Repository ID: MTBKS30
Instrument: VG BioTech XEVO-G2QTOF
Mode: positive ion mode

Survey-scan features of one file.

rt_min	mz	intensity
6.90	281.154	1.5e3
6.90	530.312	9.6e2
6.90	239.143	6.4e2
6.90	1245.124	1.6e3
6.90	992.510	1.4e3
6.90	985.015	7.9e2
6.90	416.241	6.2e2
6.90	1020.601	6.0e2
6.90	986.036	5.5e2
6.90	901.484	1.5e3
6.90	263.143	8.5e2
6.90	1477.805	7.0e2
6.90	518.319	5.7e2
6.90	155.086	5.6e2
6.90	171.082	2.1e3
6.90	919.486	1.7e3
6.90	1245.625	1.5e3
6.90	151.075	1.1e3
6.90	749.374	9.6e2
6.90	638.342	6.5e2
6.90	588.351	6.3e2
6.90	211.113	5.9e2
6.91	247.148	1.5e3
6.91	999.991	6.6e2
6.91	919.500	1.8e3
6.91	285.174	1.2e3
6.91	1244.618	1.1e3
6.91	958.523	6.5e2
6.91	656.353	6.4e2
6.91	1019.591	1.3e3
6.91	991.567	5.9e2
6.91	757.360	1.8e3
6.91	124.083	1.1e3
6.91	518.312	7.9e2
6.91	1004.512	6.3e2
6.91	984.511	6.8e2
6.92	397.215	1.0e3
6.92	1000.490	1.5e3
6.92	107.085	1.0e3
6.92	1246.110	8.3e2
6.92	425.301	7.0e2
6.92	1497.743	6.2e2
6.92	515.229	2.0e3
6.92	901.491	1.1e3
6.92	1476.806	6.9e2
6.92	516.731	6.5e2
6.92	506.216	5.8e2
6.92	472.268	9.1e2
6.92	514.230	7.3e2
6.92	267.169	5.6e2
6.92	990.552	1.2e3
6.92	760.360	1.2e3
6.92	996.509	1.0e3
6.92	304.117	1.0e3
6.92	1246.606	7.6e2
6.92	1014.475	5.9e2
6.93	527.223	6.2e2
6.93	498.212	6.5e2
6.93	1003.979	6.3e2
6.93	497.218	7.7e2
6.93	985.528	7.0e2
6.93	634.322	6.1e2
6.93	509.251	5.6e2
6.93	1245.116	9.7e2
6.93	901.498	6.8e2
6.93	211.109	6.6e2
6.93	497.223	6.4e2
6.93	506.743	6.1e2
6.93	973.453	1.0e3
6.93	973.601	1.0e3
6.94	516.228	1.3e3
6.94	284.604	1.3e3
6.94	992.493	6.4e2
6.94	565.209	7.3e2
6.94	266.630	5.6e2
6.94	506.238	1.2e3
6.94	506.733	6.7e2
6.94	995.516	1.5e3
6.94	304.119	1.3e3
6.94	516.726	6.3e2
6.94	675.265	6.0e2
6.95	505.299	1.5e3
6.95	282.605	9.2e2
6.95	305.118	7.8e2
6.95	416.233	6.0e2
6.95	266.161	1.0e3
6.95	284.107	9.3e2
6.95	759.375	7.4e2
6.95	565.211	7.2e2
6.95	1013.512	1.0e3
6.96	675.269	1.1e3
6.96	423.288	1.3e3
6.97	689.347	5.7e2
6.97	452.248	1.1e3
6.97	969.496	7.1e2
6.97	749.376	8.1e2
6.98	449.228	6.1e2
6.98	434.241	6.3e2
6.98	987.513	5.7e2
6.98	969.505	8.5e2
